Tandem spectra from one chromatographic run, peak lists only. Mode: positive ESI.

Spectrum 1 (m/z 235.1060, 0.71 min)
mass	Rel. Int. [%]
111.0532	16
113.9632	5
131.9739	8
151.0385	52
229.9270	2
235.1055	100

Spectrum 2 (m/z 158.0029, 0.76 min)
mass	Rel. Int. [%]
97.0071	16
106.9914	20
125.0020	100
148.0182	5
158.0025	7

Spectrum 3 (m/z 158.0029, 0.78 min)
mass	Rel. Int. [%]
97.0072	17
106.9915	16
125.0022	100
148.0176	4
158.0024	9

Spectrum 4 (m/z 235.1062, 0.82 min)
mass	Rel. Int. [%]
111.0532	18
113.9639	2
131.9741	4
151.0387	48
229.9266	2
235.1055	100

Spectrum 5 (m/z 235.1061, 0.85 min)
mass	Rel. Int. [%]
111.0533	15
113.9635	3
131.9742	4
151.0387	48
235.1056	100

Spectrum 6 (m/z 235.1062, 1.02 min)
mass	Rel. Int. [%]
111.0531	18
113.9629	2
131.9740	3
151.0385	46
163.0271	1
207.0540	6
235.1055	100

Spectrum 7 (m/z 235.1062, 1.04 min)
mass	Rel. Int. [%]
111.0532	16
113.9632	2
131.9738	3
151.0386	44
207.0528	2
235.1056	100

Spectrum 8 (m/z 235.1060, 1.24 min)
mass	Rel. Int. [%]
111.0532	15
131.9739	2
151.0387	44
235.1057	100

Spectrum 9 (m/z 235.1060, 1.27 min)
mass	Rel. Int. [%]
111.0532	14
113.9636	2
131.9739	3
151.0386	44
235.1055	100

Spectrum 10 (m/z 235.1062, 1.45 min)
mass	Rel. Int. [%]
111.0532	17
131.9739	2
151.0385	47
235.1054	100

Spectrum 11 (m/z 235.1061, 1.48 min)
mass	Rel. Int. [%]
111.0532	16
113.9634	2
131.9738	2
151.0386	47
235.1056	100

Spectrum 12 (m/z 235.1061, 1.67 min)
mass	Rel. Int. [%]
111.0532	16
151.0386	46
235.1055	100

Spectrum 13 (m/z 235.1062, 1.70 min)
mass	Rel. Int. [%]
111.0532	17
131.9744	2
151.0385	47
229.9283	2
235.1055	100

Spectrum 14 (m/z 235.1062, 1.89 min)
mass	Rel. Int. [%]
111.0532	15
151.0387	47
235.1057	100

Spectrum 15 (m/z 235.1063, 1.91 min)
mass	Rel. Int. [%]
111.0534	18
131.9739	2
151.0388	46
229.9271	1
235.1060	100

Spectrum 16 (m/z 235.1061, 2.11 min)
mass	Rel. Int. [%]
111.0532	16
151.0386	44
235.1056	100

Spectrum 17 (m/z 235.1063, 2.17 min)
mass	Rel. Int. [%]
111.0534	16
113.9635	2
151.0388	50
235.1058	100

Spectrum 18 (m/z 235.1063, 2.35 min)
mass	Rel. Int. [%]
111.0534	17
151.0387	48
235.1058	100

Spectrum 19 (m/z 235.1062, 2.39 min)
mass	Rel. Int. [%]
111.0533	16
151.0387	47
235.1057	100

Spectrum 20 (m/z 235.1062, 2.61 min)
mass	Rel. Int. [%]
111.0532	16
151.0385	47
235.1054	100

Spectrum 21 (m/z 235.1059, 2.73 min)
mass	Rel. Int. [%]
111.0532	17
151.0386	48
235.1056	100

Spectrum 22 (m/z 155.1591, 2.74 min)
mass	Rel. Int. [%]
91.0538	16
92.0601	26
121.0977	74
155.1587	100

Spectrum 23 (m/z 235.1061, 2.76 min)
mass	Rel. Int. [%]
111.0532	16
151.0386	48
235.1056	100

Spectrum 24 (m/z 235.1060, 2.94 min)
mass	Rel. Int. [%]
111.0532	18
151.0386	46
235.1057	100

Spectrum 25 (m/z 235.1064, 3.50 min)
mass	Rel. Int. [%]
111.0532	18
151.0386	48
235.1058	100

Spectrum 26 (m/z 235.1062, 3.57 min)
mass	Rel. Int. [%]
111.0532	18
151.0387	46
235.1060	100

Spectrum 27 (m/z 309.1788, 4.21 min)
mass	Rel. Int. [%]
185.1361	26
186.1396	32
187.1416	31
277.1523	2
309.1784	100

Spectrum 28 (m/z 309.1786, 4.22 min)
mass	Rel. Int. [%]
185.1362	27
186.1396	32
187.1419	33
277.1523	1
309.1785	100

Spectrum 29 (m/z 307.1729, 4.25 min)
mass	Rel. Int. [%]
185.1363	100
186.1396	7
307.1729	89

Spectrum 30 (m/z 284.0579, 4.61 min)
mass	Rel. Int. [%]
64.9798	5
117.0808	6
189.7711	6
243.0320	12
261.0413	100
266.9082	6
279.0521	19

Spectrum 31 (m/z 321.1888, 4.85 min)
mass	Rel. Int. [%]
199.1517	100
233.1135	3
261.1082	3
321.1895	63

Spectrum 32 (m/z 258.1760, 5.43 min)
mass	Rel. Int. [%]
98.0644	4
101.0594	5
152.0537	11
167.0852	33
168.0884	73
169.0919	100
203.0226	7
221.0326	4

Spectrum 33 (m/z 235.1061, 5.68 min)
mass	Rel. Int. [%]
111.0532	15
151.0387	46
235.1058	100

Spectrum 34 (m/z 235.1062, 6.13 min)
mass	Rel. Int. [%]
111.0534	16
151.0387	47
235.1060	100

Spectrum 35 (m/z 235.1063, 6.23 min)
mass	Rel. Int. [%]
111.0532	18
151.0387	48
207.0542	2
235.1056	100

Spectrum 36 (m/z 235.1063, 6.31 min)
mass	Rel. Int. [%]
111.0533	16
151.0388	50
220.9681	2
235.1059	100

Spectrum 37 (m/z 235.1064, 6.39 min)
mass	Rel. Int. [%]
111.0532	19
151.0387	47
207.0535	2
229.9279	2
235.1061	100

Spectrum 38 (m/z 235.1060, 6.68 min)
mass	Rel. Int. [%]
111.0533	20
151.0386	50
235.1057	100

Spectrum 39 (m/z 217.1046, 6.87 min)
mass	Rel. Int. [%]
54.9236	1
78.0478	1
119.0890	1
202.0261	2
217.1041	100

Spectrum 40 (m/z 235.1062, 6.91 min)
mass	Rel. Int. [%]
111.0534	18
151.0389	45
235.1062	100

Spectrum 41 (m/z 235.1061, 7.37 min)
mass	Rel. Int. [%]
111.0533	16
151.0388	49
235.1063	100

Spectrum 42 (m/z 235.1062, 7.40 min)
mass	Rel. Int. [%]
111.0533	17
151.0388	52
235.1060	100

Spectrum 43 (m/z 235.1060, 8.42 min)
mass	Rel. Int. [%]
111.0534	16
151.0386	45
207.0548	3
235.1065	100

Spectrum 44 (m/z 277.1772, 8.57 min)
mass	Rel. Int. [%]
105.1439	4
112.8786	4
130.8578	4
182.0934	4
259.1135	13
277.1774	100

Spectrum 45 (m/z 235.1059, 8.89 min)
mass	Rel. Int. [%]
111.0535	20
151.0390	53
152.0422	3
235.1060	100

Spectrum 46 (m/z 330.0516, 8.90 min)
mass	Rel. Int. [%]
289.0234	4
307.0352	76
325.0457	100
330.0510	16

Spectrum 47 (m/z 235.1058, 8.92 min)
mass	Rel. Int. [%]
111.0534	16
151.0388	44
235.1058	100

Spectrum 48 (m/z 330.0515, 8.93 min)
mass	Rel. Int. [%]
289.0260	3
307.0350	62
325.0455	100
330.0506	13

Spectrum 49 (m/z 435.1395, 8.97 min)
mass	Rel. Int. [%]
369.0805	3
389.1072	16
394.1112	12
407.1182	64
412.1234	100
430.1342	80
435.1391	12

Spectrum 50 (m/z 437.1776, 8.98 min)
mass	Rel. Int. [%]
191.0361	5
205.0508	4
232.0755	7
233.0828	22
246.0910	9
247.0985	7
274.1236	3
334.1668	30
352.1770	5
391.1054	4
396.1119	6
409.1168	17
414.1228	42
432.1335	100

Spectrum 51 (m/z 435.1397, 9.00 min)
mass	Rel. Int. [%]
351.0730	3
369.0807	9
389.1067	24
394.1107	9
407.1178	100
412.1228	77
430.1337	63
435.1391	11

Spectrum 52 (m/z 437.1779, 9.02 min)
mass	Rel. Int. [%]
218.0600	19
219.0677	39
231.0667	7
232.0752	42
233.0831	16
274.1230	7
299.0239	9
311.0238	7
334.1672	7
391.1039	8
396.1119	6
409.1173	51
414.1231	42
432.1340	100

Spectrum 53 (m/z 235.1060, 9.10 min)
mass	Rel. Int. [%]
111.0533	15
151.0388	42
235.1057	100

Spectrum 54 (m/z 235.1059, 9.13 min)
mass	Rel. Int. [%]
111.0534	15
151.0389	45
235.1059	100

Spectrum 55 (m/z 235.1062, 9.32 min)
mass	Rel. Int. [%]
111.0533	16
151.0388	46
235.1058	100

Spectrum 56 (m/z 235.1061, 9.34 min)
mass	Rel. Int. [%]
111.0534	15
151.0389	46
235.1059	100

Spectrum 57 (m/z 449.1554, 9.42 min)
mass	Rel. Int. [%]
257.0619	3
383.0974	6
385.1110	3
403.1229	19
408.1269	12
421.1342	85
426.1393	100
444.1501	85
449.1550	14

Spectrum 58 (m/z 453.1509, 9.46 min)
mass	Rel. Int. [%]
233.0253	11
234.0704	18
235.0779	29
248.0861	39
249.0943	19
289.0891	9
290.1334	10
327.0356	9
341.0497	12
350.1778	12
425.1292	29
430.1349	28
448.1454	100
453.1531	9

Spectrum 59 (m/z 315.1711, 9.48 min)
mass	Rel. Int. [%]
114.9612	2
153.1022	3
154.1083	31
170.0854	58
186.1646	3
297.3343	8
315.1706	100

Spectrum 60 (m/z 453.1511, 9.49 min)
mass	Rel. Int. [%]
220.0545	19
234.0705	53
235.0790	39
248.0863	45
290.1340	15
313.0193	22
315.0354	16
327.0343	16
341.0497	19
355.0657	27
369.0853	15
425.1310	58
430.1351	31
448.1458	100

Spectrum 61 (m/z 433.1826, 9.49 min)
mass	Rel. Int. [%]
74.8934	9
94.9798	9
116.1573	9
154.8408	8
305.1987	9
307.0951	12
313.1617	13
345.2409	9
345.2766	16
365.8806	9
403.1908	10
405.1592	100
415.2715	60
423.1710	69

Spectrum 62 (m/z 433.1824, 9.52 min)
mass	Rel. Int. [%]
60.9279	10
119.0847	23
163.0751	11
163.8253	11
215.9241	9
234.7517	10
251.1283	10
264.7976	10
265.1585	11
345.2740	19
375.2448	20
405.1623	44
415.2714	100
423.1695	31

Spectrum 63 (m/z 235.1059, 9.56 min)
mass	Rel. Int. [%]
111.0534	17
151.0388	47
235.1058	100

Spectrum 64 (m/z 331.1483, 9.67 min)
mass	Rel. Int. [%]
114.9608	5
115.9673	2
145.9903	12
153.1021	3
154.1083	23
164.0010	46
170.0855	54
179.0531	33
181.0860	3
186.1648	33
202.1419	62
234.1137	9
331.1479	100

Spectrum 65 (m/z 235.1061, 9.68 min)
mass	Rel. Int. [%]
111.0534	16
151.0388	48
235.1059	100

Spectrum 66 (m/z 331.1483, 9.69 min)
mass	Rel. Int. [%]
145.9903	14
153.1030	2
154.1084	24
164.0011	49
170.0856	37
179.0532	36
186.1648	35
202.1419	68
234.1135	8
331.1478	100

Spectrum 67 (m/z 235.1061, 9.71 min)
mass	Rel. Int. [%]
111.0534	17
151.0389	46
235.1061	100

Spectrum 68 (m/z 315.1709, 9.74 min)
mass	Rel. Int. [%]
114.9608	3
153.1020	3
154.1082	30
170.0854	60
181.0856	2
186.1640	3
315.1703	100

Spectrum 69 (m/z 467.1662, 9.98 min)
mass	Rel. Int. [%]
133.0646	22
193.0318	9
207.0470	8
248.0859	19
249.0938	21
262.1016	35
263.1098	23
276.1176	12
304.1498	13
343.0663	7
364.1932	8
439.1461	25
444.1507	24
462.1613	100

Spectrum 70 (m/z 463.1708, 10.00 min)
mass	Rel. Int. [%]
291.2302	4
349.2695	6
397.1121	11
417.1385	22
422.1430	7
435.1497	100
440.1545	52
458.1655	49

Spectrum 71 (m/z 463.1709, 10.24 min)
mass	Rel. Int. [%]
381.1169	5
397.1128	14
399.1270	9
415.1230	4
417.1385	50
435.1493	100
440.1542	9
458.1668	6

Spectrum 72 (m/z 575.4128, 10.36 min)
mass	Rel. Int. [%]
455.3303	1
575.4118	100

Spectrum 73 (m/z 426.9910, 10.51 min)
mass	Rel. Int. [%]
127.1116	7
171.0053	10
189.0157	25
301.1408	100
315.1199	9
315.1561	4
426.9909	71

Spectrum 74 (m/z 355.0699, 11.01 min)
mass	Rel. Int. [%]
73.0466	9
91.0571	100
93.0363	4
109.0674	4
114.0731	14
168.1788	3
268.9784	33
285.0094	82
286.9891	23
303.0200	49
355.0721	78

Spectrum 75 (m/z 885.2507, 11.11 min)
mass	Rel. Int. [%]
71.0431	56
88.9895	50
114.8724	57
121.0654	54
141.0494	59
267.1496	51
291.9455	53
319.8109	56
346.6527	57
407.6701	54
440.7966	51
479.9032	52
540.0627	58
681.6557	100

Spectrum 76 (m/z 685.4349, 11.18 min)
mass	Rel. Int. [%]
670.4095	1
685.4341	100

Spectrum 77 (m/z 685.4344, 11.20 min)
mass	Rel. Int. [%]
670.4095	1
685.4344	100

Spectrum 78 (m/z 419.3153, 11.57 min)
mass	Rel. Int. [%]
57.0708	6
71.0860	35
85.1009	28
149.0233	100
167.0342	7
419.3164	5

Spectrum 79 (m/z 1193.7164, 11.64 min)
mass	Rel. Int. [%]
123.8942	6
201.1120	14
313.2365	17
401.2189	9
481.2752	16
535.3210	15
681.3882	20
717.9940	5
735.4250	12
736.4255	8
881.4697	9
882.4695	7
935.5128	5
1193.7150	100

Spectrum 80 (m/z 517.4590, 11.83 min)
mass	Rel. Int. [%]
459.4166	41
517.4569	100

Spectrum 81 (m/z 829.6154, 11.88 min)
mass	Rel. Int. [%]
51.0238	5
136.1097	5
182.8359	5
195.0992	5
282.1194	5
321.2393	24
337.2752	13
353.0673	5
531.3650	100
616.9921	5
623.0791	5
636.4705	5
657.5041	23
829.6194	80

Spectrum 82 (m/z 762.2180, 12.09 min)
mass	Rel. Int. [%]
91.0572	43
167.0553	68
169.0517	26
239.0948	29
241.0914	27
299.0615	71
300.0621	51
301.0592	100
302.0587	35
359.0275	26
360.0285	31
361.0259	65
362.0262	37
363.0234	26

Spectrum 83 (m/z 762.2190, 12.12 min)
mass	Rel. Int. [%]
91.0571	42
167.0555	68
169.0519	24
239.0945	42
240.0954	23
241.0917	29
299.0613	71
300.0618	58
301.0590	100
302.0600	34
359.0295	34
360.0287	30
361.0260	77
362.0269	23

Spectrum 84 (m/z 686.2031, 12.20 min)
mass	Rel. Int. [%]
91.0571	45
167.0554	31
225.0428	29
239.0951	48
240.0956	15
241.0922	15
299.0615	24
301.0590	14
355.0694	27
356.0705	16
357.0682	29
359.0283	87
360.0284	47
361.0261	100

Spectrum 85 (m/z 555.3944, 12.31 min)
mass	Rel. Int. [%]
263.1981	7
264.2011	3
313.1805	36
314.1839	59
315.1773	100
555.3906	21

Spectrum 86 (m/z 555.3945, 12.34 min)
mass	Rel. Int. [%]
263.1977	9
264.2018	4
313.1805	37
314.1839	61
315.1771	100
555.3873	22

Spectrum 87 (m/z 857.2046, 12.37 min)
mass	Rel. Int. [%]
60.0844	8
70.0435	7
80.0637	8
214.8045	7
273.0184	7
306.8654	7
343.8745	8
456.5217	8
602.4515	8
633.8470	7
704.1411	8
704.6149	8
793.3068	8
857.2023	100

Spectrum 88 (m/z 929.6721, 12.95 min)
mass	Rel. Int. [%]
65.8998	6
77.8972	7
81.0212	6
107.0291	6
119.0535	6
189.2316	6
206.0654	6
210.0039	6
273.7405	7
370.8944	7
552.4381	6
574.2997	7
615.9285	11
929.6692	100

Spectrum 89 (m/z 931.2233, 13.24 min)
mass	Rel. Int. [%]
77.9306	1
179.0792	2
228.7881	1
311.2982	1
338.3330	1
531.4905	2
537.0953	1
620.6700	2
657.8403	1
662.3694	1
702.3837	2
721.3292	2
929.6600	4
931.2224	100

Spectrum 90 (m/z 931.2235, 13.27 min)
mass	Rel. Int. [%]
113.9332	3
137.9953	3
148.9921	3
250.2979	3
319.3678	3
427.8031	3
478.5188	3
509.2921	3
623.2658	3
750.5105	3
814.8818	3
868.2762	3
914.7903	3
931.2214	100

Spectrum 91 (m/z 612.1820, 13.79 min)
mass	Rel. Int. [%]
91.0571	41
167.0552	28
239.0948	53
240.0956	18
241.0919	25
285.0088	20
299.0614	39
300.0616	16
301.0589	34
355.0695	59
356.0700	36
357.0675	100
375.0779	19
420.9922	19

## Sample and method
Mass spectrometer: LTQ Orbitrap Elite
Run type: blank
Method: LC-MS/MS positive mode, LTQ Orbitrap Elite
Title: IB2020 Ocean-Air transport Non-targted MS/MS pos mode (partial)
